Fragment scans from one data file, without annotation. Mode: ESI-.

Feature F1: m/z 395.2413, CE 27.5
59.0124 <20>
61.9870 <47>
78.9577 <15>
99.0803 <24>
129.0912 <73>
183.1385 <52>
267.1210 <12>
313.2386 <78>
317.2073 <15>
335.2198 <100>

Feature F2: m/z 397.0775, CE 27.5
67.0176 <2>
72.9918 <4>
83.0127 <4>
85.0282 <16>
101.0233 <2>
111.0076 <100>
112.0111 <3>
129.0184 <5>
154.9977 <15>
173.0082 <26>

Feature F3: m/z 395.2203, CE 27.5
78.9578 <72>
96.9684 <5>
152.9949 <100>
171.0056 <3>
241.2169 <2>
277.2183 <2>
395.2200 <10>

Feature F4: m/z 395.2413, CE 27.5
59.0125 <8>
61.9870 <9>
97.0647 <7>
295.2288 <5>
313.2385 <100>
314.2417 <8>
333.2049 <5>
335.2203 <12>
379.2093 <6>
395.2369 <13>

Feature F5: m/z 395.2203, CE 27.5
78.9578 <71>
96.9684 <5>
152.9949 <100>
171.0054 <3>
241.2167 <3>
277.2173 <6>
395.2199 <11>

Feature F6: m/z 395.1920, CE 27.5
59.0125 <6>
71.0125 <7>
75.0075 <100>
78.9578 <5>
85.0283 <6>
101.0232 <4>
111.0076 <19>
134.0464 <7>
145.0607 <5>
173.0084 <10>

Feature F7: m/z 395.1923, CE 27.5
59.0125 <73>
71.0126 <91>
73.0282 <26>
85.0282 <34>
89.0232 <39>
101.0233 <81>
113.0234 <22>
131.0341 <31>
263.1500 <100>
395.1922 <64>

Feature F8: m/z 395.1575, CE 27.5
96.0191 <2>
124.0142 <13>
167.0202 <100>
168.0252 <2>
209.1176 <7>

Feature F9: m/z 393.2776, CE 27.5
50.8035 <31>
70.6469 <100>
73.8094 <32>
77.0560 <39>
80.9521 <33>
160.7491 <33>
232.6800 <35>
260.6756 <38>
312.8743 <37>
322.5136 <42>

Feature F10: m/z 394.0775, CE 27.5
72.9918 <5>
83.0125 <3>
85.0282 <14>
111.0076 <100>
112.0108 <2>
129.0183 <3>
154.9976 <12>
158.0603 <3>
173.0083 <31>
220.0609 <4>

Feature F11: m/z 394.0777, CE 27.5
72.9918 <4>
83.0126 <3>
85.0282 <14>
111.0076 <100>
129.0183 <4>
154.9976 <15>
158.0598 <3>
173.0083 <44>
191.0190 <7>
220.0610 <4>

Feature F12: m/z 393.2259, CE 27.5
59.0125 <14>
113.0962 <7>
211.1333 <12>
233.1155 <55>
293.1246 <8>
293.2129 <8>
311.2228 <100>
312.2258 <10>
333.2039 <10>
393.2240 <9>

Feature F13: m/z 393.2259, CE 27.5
59.0125 <18>
127.1117 <11>
141.0911 <10>
171.1021 <12>
193.0840 <36>
201.1125 <64>
223.0950 <76>
241.0927 <26>
311.2226 <81>
333.2046 <100>

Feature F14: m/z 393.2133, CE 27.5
57.0332 <3>
59.0125 <100>
69.8853 <2>
71.0125 <5>
73.0282 <2>
85.0281 <3>
99.0440 <3>
101.0232 <6>
161.0448 <4>
333.1915 <12>

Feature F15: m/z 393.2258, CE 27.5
59.0125 <25>
171.1020 <16>
207.0992 <10>
211.1331 <13>
219.0994 <15>
233.1156 <29>
293.2128 <11>
311.2227 <100>
315.1941 <15>
333.2047 <24>

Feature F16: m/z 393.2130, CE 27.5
59.0125 <100>
136.0760 <3>
357.1466 <2>

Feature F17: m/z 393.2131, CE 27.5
59.0125 <100>

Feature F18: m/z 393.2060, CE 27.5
59.0125 <7>
75.0075 <21>
78.9578 <74>
95.0489 <10>
96.9682 <8>
152.9949 <100>
195.1381 <7>
277.2168 <6>
295.2279 <48>
354.0998 <14>

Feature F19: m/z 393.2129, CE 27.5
59.0125 <100>
93.0334 <9>
120.0808 <27>
122.0601 <35>
136.0759 <3>
152.0707 <3>
164.0706 <6>
226.1232 <15>
255.1495 <6>
287.1401 <12>

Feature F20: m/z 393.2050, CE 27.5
59.0126 <6>
78.9578 <29>
110.9842 <50>
183.0116 <12>
185.0213 <100>
197.0272 <10>
225.1855 <28>
311.1687 <67>
312.1716 <7>
325.1844 <6>

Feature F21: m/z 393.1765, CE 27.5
57.0332 <97>
59.0125 <100>
71.0125 <17>
73.0283 <7>
85.0282 <9>
99.0439 <74>
101.0232 <37>
113.0232 <8>
125.0233 <19>
249.1338 <35>

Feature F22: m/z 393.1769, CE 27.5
59.0125 <100>
71.0124 <8>
89.0231 <7>
89.9276 <4>
101.0240 <4>
103.0229 <4>
113.0225 <4>
128.0343 <5>
269.0826 <12>
333.1568 <8>

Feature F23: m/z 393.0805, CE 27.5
78.9578 <43>
96.9684 <100>
133.0497 <4>
259.0221 <2>

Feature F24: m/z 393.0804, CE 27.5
78.9578 <52>
96.9684 <100>
133.0500 <5>

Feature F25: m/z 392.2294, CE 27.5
59.0125 <39>
61.9871 <100>
64.8835 <13>
78.9579 <29>
91.8711 <14>
96.9588 <32>
98.9548 <16>
119.0492 <14>
128.9914 <16>
152.9952 <14>

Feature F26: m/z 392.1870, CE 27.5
59.0125 <3>
83.0489 <3>
93.0333 <14>
200.1080 <3>
211.1328 <4>
212.1074 <5>
212.1371 <5>
306.1499 <100>
307.1530 <13>
392.1868 <40>

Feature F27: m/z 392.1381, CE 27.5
68.0241 <44>
112.0141 <42>
126.9946 <12>
168.0770 <100>
169.0808 <4>
311.1689 <2>
392.1388 <4>

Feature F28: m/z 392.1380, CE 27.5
68.0241 <14>
110.0348 <100>
111.0383 <2>
126.9945 <34>
168.0769 <23>
392.1385 <5>

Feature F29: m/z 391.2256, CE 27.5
78.9578 <5>
152.9950 <20>
255.2328 <100>
256.2358 <9>
391.2251 <8>

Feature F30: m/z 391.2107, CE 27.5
59.0125 <26>
81.0333 <21>
83.0490 <63>
93.0334 <25>
96.9590 <48>
211.1335 <100>
291.1968 <74>
309.2074 <97>
313.1784 <34>
331.1894 <85>

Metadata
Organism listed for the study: Cucurbita moschata
Instrument: Q Exactive
Dataset: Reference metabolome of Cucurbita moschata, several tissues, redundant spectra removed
